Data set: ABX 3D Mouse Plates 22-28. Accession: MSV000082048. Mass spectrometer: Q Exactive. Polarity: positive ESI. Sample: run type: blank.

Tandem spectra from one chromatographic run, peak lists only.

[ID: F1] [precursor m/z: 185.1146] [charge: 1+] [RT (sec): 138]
ProductMz;rel. int.
73.984;3
84.960;100
95.021;4
102.970;5
131.077;4
143.997;8
162.007;18
185.115;46

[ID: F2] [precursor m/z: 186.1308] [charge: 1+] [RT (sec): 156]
ProductMz;rel. int.
54.009;4
56.965;4
61.011;35
62.011;5
62.990;7
75.026;11
79.021;36
83.086;6
84.960;27
88.022;24
93.037;40
95.016;28
107.052;8
145.104;34
163.115;100
164.116;6

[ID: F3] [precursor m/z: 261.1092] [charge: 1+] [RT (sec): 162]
ProductMz;rel. int.
84.960;25
90.977;5
115.988;3
231.291;4
256.882;5
261.109;100

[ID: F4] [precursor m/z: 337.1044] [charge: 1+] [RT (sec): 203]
ProductMz;rel. int.
72.953;2
80.023;2
80.948;5
130.823;2
175.165;2
245.137;3
337.104;100

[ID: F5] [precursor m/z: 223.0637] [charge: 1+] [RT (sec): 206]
ProductMz;rel. int.
84.960;37
92.020;7
97.065;8
119.049;7
155.975;14
176.981;30
199.996;41
200.973;10
223.064;100

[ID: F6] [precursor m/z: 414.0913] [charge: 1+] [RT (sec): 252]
ProductMz;rel. int.
80.948;61
128.978;12
154.134;12
337.976;12
398.988;16
414.090;100

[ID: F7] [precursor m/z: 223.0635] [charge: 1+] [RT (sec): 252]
ProductMz;rel. int.
84.960;45
146.968;8
161.804;9
169.113;8
176.980;14
199.997;18
223.064;100

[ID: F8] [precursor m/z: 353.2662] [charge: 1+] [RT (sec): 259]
ProductMz;rel. int.
74.033;4
80.948;22
103.075;6
107.968;5
292.074;6
310.137;5
344.876;5
353.266;100

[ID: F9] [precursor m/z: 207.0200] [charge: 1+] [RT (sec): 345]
ProductMz;rel. int.
58.065;4
65.936;2
80.948;11
83.061;4
84.960;19
115.964;100
116.972;3
124.087;10
125.986;2
133.974;32
143.997;4
147.092;2
148.087;13
149.060;4
156.991;3
165.113;26
165.991;9
166.098;8
169.030;3
184.002;19
190.097;9

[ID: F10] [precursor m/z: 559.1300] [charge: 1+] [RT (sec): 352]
ProductMz;rel. int.
80.948;10
179.839;7
226.791;6
268.985;7
517.222;7
559.130;100

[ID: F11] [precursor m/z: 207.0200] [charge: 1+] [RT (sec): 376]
ProductMz;rel. int.
80.948;6
83.060;6
84.960;13
115.964;100
123.092;2
124.087;2
125.986;2
133.974;25
148.086;10
149.071;2
156.991;3
165.114;18
165.991;9
166.097;8
184.001;10
190.097;6

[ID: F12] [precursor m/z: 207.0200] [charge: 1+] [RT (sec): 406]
ProductMz;rel. int.
80.948;2
83.060;3
84.960;26
115.964;100
125.986;6
133.974;26
143.997;7
148.087;7
149.060;4
156.990;6
165.114;14
165.991;6
166.097;6
184.001;14
190.097;4
